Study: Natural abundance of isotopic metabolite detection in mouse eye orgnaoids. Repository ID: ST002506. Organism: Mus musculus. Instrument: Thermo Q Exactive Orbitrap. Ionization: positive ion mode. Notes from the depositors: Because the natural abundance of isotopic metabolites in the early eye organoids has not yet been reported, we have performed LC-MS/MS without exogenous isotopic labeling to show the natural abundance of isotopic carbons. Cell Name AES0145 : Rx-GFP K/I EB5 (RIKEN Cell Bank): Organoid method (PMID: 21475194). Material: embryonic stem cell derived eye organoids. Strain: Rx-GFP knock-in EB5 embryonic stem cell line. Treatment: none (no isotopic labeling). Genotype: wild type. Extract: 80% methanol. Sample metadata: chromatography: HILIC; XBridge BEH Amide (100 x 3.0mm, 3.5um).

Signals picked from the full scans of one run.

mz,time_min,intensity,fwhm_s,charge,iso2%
131.0913,5.35,1.2e5,15,-,-
83.0629,5.35,1.1e5,28,-,-
222.1805,5.35,9.8e4,92,-,-
202.9691,5.35,9.5e4,33,-,-
293.0977,5.35,9.5e4,12,-,-
164.9349,5.35,7.6e4,33,-,-
167.0548,5.35,7.2e4,33,-,-
185.1382,5.35,6.9e4,17,-,-
246.2423,5.35,6.6e4,32,-,-
142.0609,5.35,6.3e4,30,-,-
788.5378,5.35,6.2e4,12,-,-
265.1289,5.35,6.1e4,17,-,-
136.9400,5.38,2.0e5,55,-,-
158.1652,5.38,1.9e5,33,-,-
186.9949,5.38,1.3e5,41,-,-
155.1543,5.38,1.0e5,35,-,-
152.0633,5.38,8.9e4,28,-,-
123.0841,5.38,7.2e4,100,-,-
153.0769,5.38,6.2e4,45,-,-
170.0970,5.40,1.4e5,18,-,-
167.0821,5.40,7.9e4,29,-,-
170.0496,5.40,7.8e4,23,-,-
331.2042,5.43,1.3e5,23,-,-
137.1071,5.49,8.4e4,121,-,-
114.5583,5.52,9.3e4,38,-,-
124.0239,5.57,5.5e5,25,1,9
140.0016,5.57,3.8e5,7,-,-
203.2226,5.63,1.0e6,8,1,-
208.1539,5.63,4.5e5,15,1,-
104.1069,5.63,3.7e5,8,-,-
215.2225,5.63,3.6e5,8,-,-
129.1384,5.63,3.0e5,7,-,-
247.1663,5.63,2.1e5,20,-,-
524.3699,5.63,1.9e5,10,-,-
278.1395,5.63,1.5e5,19,-,-
303.1198,5.63,9.2e4,7,-,-
265.1290,5.63,8.7e4,20,-,-
369.4276,5.63,8.4e4,7,-,-
196.0775,5.63,7.6e4,63,-,-
438.2969,5.63,7.4e4,8,-,-
112.1119,5.63,7.2e4,10,-,-
168.0519,5.63,6.1e4,122,-,-
522.3541,5.66,1.9e5,12,1,-
284.1253,5.66,9.1e4,26,-,-
247.0036,5.69,1.4e5,17,-,-
170.1104,5.69,8.0e4,17,-,-
170.0748,5.72,7.1e5,15,-,-
207.1343,5.72,5.2e5,17,-,-
200.1641,5.72,4.3e5,19,-,-
70.0652,5.72,4.2e5,17,-,-
168.0902,5.72,4.2e5,41,-,-
496.3389,5.72,3.0e5,12,1,-
190.1270,5.72,2.7e5,17,-,-
278.2158,5.72,2.6e5,17,-,-
220.1739,5.72,2.5e5,17,-,-
206.0270,5.72,2.4e5,19,-,-
225.0715,5.72,2.1e5,26,-,-
184.0449,5.72,1.8e5,51,-,-
102.0338,5.72,1.7e5,57,-,-
221.1497,5.72,1.7e5,17,-,-
191.1394,5.72,1.6e5,15,-,-
150.0945,5.72,1.6e5,17,-,-
197.0004,5.72,1.4e5,17,-,-
205.1275,5.72,1.4e5,17,-,-
185.1744,5.72,1.4e5,17,-,-
184.1325,5.72,1.2e5,19,-,-
235.1654,5.72,1.2e5,17,-,-
132.0965,5.72,1.2e5,10,-,-
213.1232,5.72,1.1e5,17,-,-
193.1189,5.72,1.1e5,17,-,-
262.9772,5.72,1.0e5,17,-,-
197.1285,5.72,1.0e5,15,-,-
214.1640,5.72,1.0e5,17,-,-
220.1647,5.72,9.5e4,14,-,-
114.0619,5.72,9.4e4,14,-,-
124.0522,5.72,8.8e4,14,-,-
210.1533,5.72,8.0e4,112,-,-
133.0874,5.72,8.0e4,15,-,-
152.1066,5.72,7.5e4,19,-,-
147.0939,5.72,6.6e4,17,-,-
225.1698,5.72,6.5e4,19,-,-
118.0601,5.72,6.3e4,14,-,-
132.1300,5.72,6.2e4,15,-,-
149.0708,5.72,6.2e4,19,-,-
393.2853,5.72,5.9e4,21,-,-
171.1580,5.72,5.9e4,10,-,-
222.0546,5.74,2.9e5,27,-,-
159.0917,5.74,2.5e5,19,-,-
205.1639,5.74,1.9e5,15,-,-
480.3074,5.74,1.8e5,14,1,-
184.0565,5.74,1.4e5,19,-,-
224.0876,5.74,1.3e5,24,-,-
131.0913,5.74,1.1e5,19,-,-
222.0048,5.74,1.1e5,47,-,-
482.3237,5.74,1.0e5,10,-,-
185.0581,5.74,6.8e4,35,-,-
82.9448,5.74,6.4e4,34,-,-
241.0492,5.74,6.3e4,26,-,-
114.8926,5.74,6.1e4,19,-,-
147.1480,5.74,5.9e4,19,-,-
194.1581,5.74,5.9e4,20,-,-
175.0862,5.77,2.6e5,17,-,-
167.0995,5.77,1.7e5,38,-,-
307.0619,5.77,8.9e4,27,-,-
167.0830,5.83,1.2e5,19,-,-
167.1026,5.95,7.0e4,28,-,-
167.0867,5.98,2.1e5,22,-,-
167.0860,5.98,2.1e5,39,-,-
120.0556,5.98,1.1e5,46,-,-
198.9648,5.98,6.2e4,9,-,-
142.1589,6.03,1.2e5,16,-,-
139.0977,6.15,2.1e5,43,-,-
167.1000,6.15,2.0e5,23,-,-
196.0774,6.15,8.8e4,15,-,-
186.1066,6.20,6.0e4,39,-,-
237.1343,6.23,6.1e5,19,1,-
221.1498,6.23,1.5e5,141,-,-
177.1383,6.23,1.4e5,10,-,-
67.0417,6.23,1.3e5,42,-,-
151.0964,6.23,1.3e5,73,-,-
218.1749,6.23,1.2e5,34,-,-
197.1384,6.23,1.2e5,68,-,-
150.0548,6.23,1.1e5,24,-,-
190.1434,6.23,1.1e5,29,-,-
264.2003,6.23,9.1e4,54,-,-
196.1803,6.23,6.8e4,8,-,-
89.0709,6.23,6.4e4,55,-,-
202.1176,6.23,6.4e4,57,-,-
139.1228,6.23,6.0e4,50,-,-
122.0811,6.26,8.5e5,49,-,-
132.0752,6.26,3.9e5,86,-,-
526.3135,6.26,3.2e5,8,-,-
182.0326,6.26,2.2e5,76,-,-
96.9217,6.26,2.1e5,20,-,-
125.0709,6.26,1.9e5,93,-,-
132.0964,6.26,1.2e5,14,-,-
118.0957,6.26,1.1e5,103,-,-
184.0300,6.26,1.0e5,51,-,-
123.0504,6.26,9.7e4,52,-,-
203.1484,6.26,8.3e4,67,-,-
179.1015,6.26,6.7e4,64,-,-
179.1175,6.26,5.9e4,62,-,-
197.1031,6.29,8.7e5,22,1,-
198.0103,6.29,2.2e5,65,-,-
60.0446,6.29,2.1e5,85,-,-
524.2975,6.29,1.9e5,8,-,-
261.0689,6.29,1.3e5,44,-,-
144.0476,6.29,1.3e5,65,-,-
263.0812,6.29,8.7e4,19,-,-
83.0633,6.29,7.6e4,7,-,-
200.0073,6.29,7.3e4,54,-,-
202.1436,6.29,6.8e4,30,-,-
236.1688,6.32,7.6e5,78,-,-
223.1566,6.32,5.7e5,83,-,-
207.1343,6.32,5.1e5,78,-,-
222.1533,6.32,4.9e5,57,-,-
196.0066,6.32,3.8e5,64,1,25
190.1270,6.32,3.5e5,75,-,-
103.0865,6.32,3.2e5,34,-,-
140.1068,6.32,2.3e5,55,-,-
168.0654,6.32,2.2e5,29,-,-
128.0809,6.32,2.2e5,68,-,-
140.1172,6.32,1.6e5,72,-,-
138.0660,6.32,1.2e5,32,-,-
155.0908,6.32,1.2e5,62,-,-
131.0914,6.32,1.2e5,19,-,-
220.1647,6.32,1.1e5,75,-,-
219.1432,6.32,9.6e4,62,-,-
150.0855,6.32,9.4e4,64,-,-
141.0062,6.32,9.0e4,59,-,-
264.0936,6.32,9.0e4,22,-,-
179.1394,6.32,8.8e4,47,-,-
118.0602,6.32,8.6e4,50,-,-
149.0820,6.32,8.2e4,27,-,-
124.0523,6.32,8.2e4,49,-,-
133.0687,6.32,7.9e4,65,-,-
168.1126,6.32,7.5e4,50,-,-
167.0814,6.32,6.9e4,55,-,-
114.0911,6.32,6.8e4,59,-,-
199.1451,6.32,6.3e4,62,-,-
217.1639,6.32,6.2e4,62,-,-
160.1066,6.32,6.1e4,64,-,-
194.0094,6.34,4.9e5,64,-,-
152.9829,6.34,2.2e5,64,-,-
118.0774,6.34,2.0e5,22,-,-
154.9800,6.34,1.6e5,65,-,-
177.1326,6.34,1.1e5,45,-,-
235.1655,6.34,1.0e5,65,-,-
142.0965,6.34,1.0e5,70,-,-
209.9869,6.34,7.7e4,59,-,-
208.1153,6.34,6.3e4,37,-,-
136.1062,6.37,4.3e5,47,-,-
153.1020,6.37,2.4e5,78,-,-
238.1755,6.37,2.2e5,88,-,-
150.0944,6.37,1.9e5,68,-,-
123.0915,6.37,1.2e5,73,-,-
599.3176,6.37,1.1e5,8,-,-
225.1595,6.37,1.1e5,25,-,-
141.1021,6.37,8.8e4,67,-,-
123.0512,6.37,8.7e4,15,-,-
616.3429,6.37,8.4e4,8,-,-
581.3066,6.37,8.3e4,7,-,-
733.9937,6.37,7.8e4,64,-,-
259.1074,6.37,7.7e4,50,-,-
205.1461,6.37,7.7e4,60,-,-
114.0628,6.37,7.1e4,27,-,-
138.0427,6.37,7.0e4,30,-,-
716.0215,6.37,6.6e4,55,-,-
169.1334,6.37,6.0e4,64,-,-
130.0651,6.40,4.9e5,8,-,-
278.2157,6.40,2.8e5,149,-,-
132.0843,6.40,8.7e4,32,-,-
735.9910,6.40,7.8e4,60,-,-
110.0600,6.40,7.8e4,60,-,-
144.1307,6.40,7.4e4,65,-,-
253.0929,6.40,6.7e4,30,-,-
171.1585,6.40,6.7e4,60,-,-
227.1387,6.40,6.2e4,59,-,-
236.1599,6.40,6.1e4,54,-,-
96.0443,6.43,6.0e4,57,-,-
90.0734,6.46,6.3e4,72,-,-
377.1447,6.48,9.7e5,30,1,-
156.9838,6.48,1.3e5,67,-,-
720.0153,6.48,6.1e4,57,-,-
126.0661,6.51,2.4e5,35,-,-
131.0916,6.51,1.0e5,38,-,-
181.1332,6.51,9.4e4,20,-,-
211.1438,6.51,8.0e4,45,-,-
87.0439,6.51,6.0e4,10,-,-
222.1805,6.57,8.9e4,67,-,-
92.0615,6.60,1.6e5,29,-,-
580.2707,6.62,2.2e5,8,1,-
162.0581,6.65,8.0e4,40,-,-
123.0600,6.65,6.4e4,40,-,-
102.1277,6.68,7.1e5,8,-,-
150.1123,6.68,3.9e5,23,-,-
167.1177,6.68,3.0e5,25,-,-
185.1742,6.68,1.7e5,81,-,-
92.0615,6.68,1.6e5,13,-,-
665.3043,6.68,7.5e4,7,-,-
133.0982,6.68,6.5e4,18,-,-
132.1307,6.68,6.4e4,40,-,-
282.1140,6.71,1.8e5,25,-,-
551.0608,6.73,1.7e5,38,-,-
563.2202,6.76,1.1e5,25,1,-
556.0525,6.76,8.7e4,47,-,-
338.0495,6.82,1.0e6,50,-,-
336.0525,6.82,5.7e5,42,-,-
74.0964,6.87,5.5e5,12,-,-
132.1306,6.87,7.8e4,10,-,-
285.0464,6.90,2.3e5,50,-,-
283.0493,6.90,1.3e5,42,-,-
199.1801,6.90,1.3e5,8,-,-
287.0433,6.90,1.3e5,55,-,-
344.0406,6.90,8.4e4,40,-,-
340.0465,6.93,7.8e5,52,-,-
342.0435,6.93,3.4e5,48,-,-
79.0066,6.93,1.1e5,43,-,-
79.4504,6.93,1.0e5,42,-,-
723.0493,6.93,7.5e4,45,-,-
79.0054,6.93,6.1e4,53,-,-
393.0498,6.96,3.1e5,43,-,-
553.0579,6.96,2.3e5,43,-,-
92.0615,6.96,1.9e5,10,-,-
79.2285,6.96,1.5e5,42,-,-
718.0552,6.96,1.2e5,48,-,-
550.0619,6.96,1.2e5,50,-,-
79.2271,6.96,8.3e4,40,-,-
118.0818,6.96,7.8e4,60,-,-
116.0671,6.96,6.7e4,17,-,-
554.0554,6.99,2.0e5,50,-,-
140.0527,6.99,1.4e5,7,-,-
133.0983,6.99,6.2e4,25,-,-
397.0437,6.99,6.2e4,45,-,-
145.1084,6.99,6.0e4,10,-,-
99.0916,7.01,3.6e5,8,-,-
179.0403,7.01,2.4e5,52,-,-
118.0905,7.01,6.9e4,35,-,-
83.0629,7.01,6.0e4,28,-,-
391.0527,7.10,3.2e5,48,-,-
552.0594,7.10,2.7e5,40,-,-
118.0774,7.10,2.6e5,38,-,-
395.0466,7.10,1.6e5,53,-,-
158.1358,7.10,8.6e4,62,-,-
132.1307,7.10,8.5e4,17,-,-
146.1173,7.12,1.0e6,25,-,-
130.0498,7.12,8.4e5,12,-,-
719.0552,7.12,8.3e5,52,1,33
446.0529,7.12,7.5e5,38,-,-
707.0731,7.12,5.0e5,48,-,-
448.0499,7.12,4.4e5,43,-,-
174.0546,7.12,3.9e5,15,-,-
442.0589,7.12,2.8e5,37,-,-
190.0894,7.12,2.7e5,12,-,-
450.0470,7.12,1.9e5,46,-,-
389.0555,7.12,1.7e5,45,-,-
555.0540,7.12,1.2e5,38,-,-
605.0597,7.12,9.1e4,38,-,-
180.1013,7.12,8.7e4,13,-,-
161.0911,7.12,8.7e4,64,-,-
185.1104,7.12,6.7e4,60,-,-
718.0186,7.12,6.4e4,67,-,-
228.0974,7.15,8.5e5,11,-,-
444.0558,7.15,7.3e5,43,-,-
103.0540,7.15,6.4e5,7,-,-
499.0559,7.15,5.2e5,26,-,-
497.0588,7.15,4.0e5,13,-,-
501.0531,7.15,3.7e5,26,-,-
503.0499,7.15,1.7e5,18,-,-
244.0994,7.15,1.7e5,16,-,-
660.0613,7.15,1.6e5,34,-,-
495.0616,7.15,1.3e5,12,-,-
658.0637,7.15,1.3e5,20,-,-
133.0316,7.15,1.3e5,18,-,-
662.0579,7.15,1.0e5,23,-,-
141.9990,7.15,1.0e5,23,-,-
187.1261,7.15,9.9e4,64,-,-
237.0864,7.15,9.6e4,8,-,-
118.1224,7.15,9.3e4,16,-,-
280.1208,7.15,9.2e4,7,-,-
165.1022,7.15,8.5e4,7,-,-
181.0371,7.15,8.0e4,45,-,-
139.0500,7.15,7.9e4,8,-,-
144.9820,7.15,7.1e4,30,-,-
160.1242,7.15,6.9e4,60,-,-
603.0622,7.15,6.6e4,28,-,-
177.0432,7.18,3.1e5,48,-,-
147.0843,7.18,1.1e5,68,-,-
159.1209,7.18,8.7e4,30,-,-
656.0661,7.18,8.2e4,12,-,-
104.0705,7.21,1.0e6,72,-,-
134.1173,7.21,4.8e5,10,-,-
88.0756,7.21,4.2e5,73,-,-
120.0754,7.21,4.1e5,8,-,-
205.0825,7.21,3.9e5,6,-,-
143.0727,7.21,3.2e5,10,-,-
148.0423,7.21,2.9e5,15,-,-
92.0614,7.21,2.8e5,13,-,-
265.0342,7.21,2.2e5,24,-,-
182.0809,7.21,1.5e5,16,-,-
164.0918,7.21,1.4e5,15,-,-
263.1022,7.21,1.4e5,11,-,-
155.0812,7.21,1.0e5,15,-,-
127.1229,7.21,1.0e5,13,-,-
268.1036,7.23,1.0e6,15,1,-
107.0490,7.23,7.6e5,28,-,-
206.0944,7.23,7.3e5,13,-,-
296.1251,7.23,6.7e5,11,-,-
269.0875,7.23,6.1e5,18,-,-
121.0779,7.23,5.0e5,10,-,-
227.0786,7.23,4.5e5,11,-,-
262.1104,7.23,4.1e5,13,-,-
170.0597,7.23,3.9e5,10,-,-
77.0379,7.23,3.6e5,10,-,-
289.1026,7.23,2.9e5,21,-,-
249.0606,7.23,2.8e5,23,-,-
105.0697,7.23,2.7e5,11,-,-
190.0120,7.23,2.6e5,8,-,-
356.1454,7.23,2.6e5,11,-,-
331.1062,7.23,2.4e5,18,-,-
170.1171,7.23,2.4e5,72,-,-
248.0762,7.23,2.2e5,11,-,-
147.1681,7.23,2.0e5,10,-,-
93.0698,7.23,1.8e5,26,-,-
307.0430,7.23,1.7e5,15,-,-
207.1615,7.23,1.7e5,11,-,-
153.0535,7.23,1.7e5,10,-,-
217.0967,7.23,1.6e5,16,-,-
139.0863,7.23,1.6e5,15,-,-
165.0777,7.23,1.5e5,18,-,-
189.0669,7.23,1.5e5,13,-,-
142.0648,7.23,1.4e5,8,-,-
174.0384,7.23,1.4e5,10,-,-
160.0753,7.23,1.2e5,16,-,-
155.1361,7.23,1.2e5,50,-,-
129.0738,7.23,1.1e5,31,-,-
473.1771,7.23,1.1e5,8,-,-
160.0879,7.23,9.9e4,10,-,-
138.0547,7.23,9.6e4,21,-,-
60.0639,7.23,8.4e4,13,-,-
61.0286,7.23,8.3e4,65,-,-
237.1719,7.23,8.3e4,11,-,-
120.0761,7.26,9.0e5,15,-,-
120.0770,7.26,8.7e5,13,-,-
166.0735,7.26,7.5e5,11,-,-
409.1856,7.26,6.9e5,18,1,-
205.0890,7.26,6.0e5,15,-,-
166.1092,7.26,4.4e5,23,-,-
188.0612,7.26,3.9e5,11,-,-
148.0755,7.26,3.2e5,28,-,-
205.1097,7.26,3.1e5,21,-,-
184.1328,7.26,2.9e5,136,-,-
91.0535,7.26,2.3e5,10,-,-
317.1345,7.26,2.1e5,10,-,-
74.0230,7.26,1.8e5,18,-,-
119.0727,7.26,1.8e5,10,-,-
172.0754,7.26,1.6e5,8,-,-
166.0553,7.26,1.5e5,11,-,-
138.0911,7.26,1.5e5,68,-,-
156.1015,7.26,1.3e5,11,-,-
